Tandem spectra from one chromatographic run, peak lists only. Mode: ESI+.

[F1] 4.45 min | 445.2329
164.070 9
171.120 13
186.097 10
250.115 12
275.117 11
295.992 11
329.173 17
347.134 9
369.104 11
424.084 7
425.254 11
428.239 8
437.271 10
445.238 100

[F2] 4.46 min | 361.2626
97.076 7
115.082 11
207.134 8
226.214 100
227.222 17
231.118 6
270.242 8
297.250 24
325.242 6
326.237 6
327.208 6
343.259 18
344.200 6
359.208 6

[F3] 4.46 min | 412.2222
201.120 45
221.177 70
224.156 90
263.100 70
282.155 81
288.913 98
331.188 60
369.010 48
369.053 100
373.199 53
373.231 60
379.249 64
394.288 65
410.296 49

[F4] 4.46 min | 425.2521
103.073 5
161.120 3
186.163 4
243.083 3
270.238 63
271.240 20
422.753 3
425.257 100

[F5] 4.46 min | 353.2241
89.060 17
117.087 31
139.110 17
169.081 17
201.170 17
203.106 17
203.166 16
243.211 40
271.205 19
287.194 20
289.218 100
290.219 20
335.217 30
353.226 19

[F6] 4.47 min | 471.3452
101.056 22
126.081 26
149.027 26
157.097 100
177.112 39
178.113 25
183.105 24
217.104 33
300.998 24
341.961 25
451.333 25
453.352 37
454.324 24
456.251 33

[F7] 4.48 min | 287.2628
226.215 100
227.218 16
270.242 16

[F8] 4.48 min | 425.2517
101.059 6
130.099 4
167.077 4
237.106 5
243.096 7
259.139 5
270.240 100
270.277 4
271.247 26
295.195 4
361.184 4
367.266 5
409.272 4

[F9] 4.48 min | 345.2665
240.232 14
270.240 39
271.245 14
284.221 100
285.224 19

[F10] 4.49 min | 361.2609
109.100 19
119.033 11
120.104 18
151.097 11
226.217 73
240.231 100
241.236 18
297.262 11
300.253 10
341.204 17
343.255 22
359.179 11
359.323 58
361.259 34

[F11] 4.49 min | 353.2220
145.097 34
159.137 33
161.128 41
178.132 35
207.132 68
211.147 29
233.106 31
249.074 27
261.222 29
289.218 50
307.218 66
317.209 100
319.227 27
335.222 89

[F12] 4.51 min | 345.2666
226.215 100
227.219 16
270.243 5
284.220 7

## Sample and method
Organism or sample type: Homo sapiens
MS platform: maXis
Preparation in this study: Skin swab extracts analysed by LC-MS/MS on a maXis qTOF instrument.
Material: skin swab extract
Study: skin swabs
Repository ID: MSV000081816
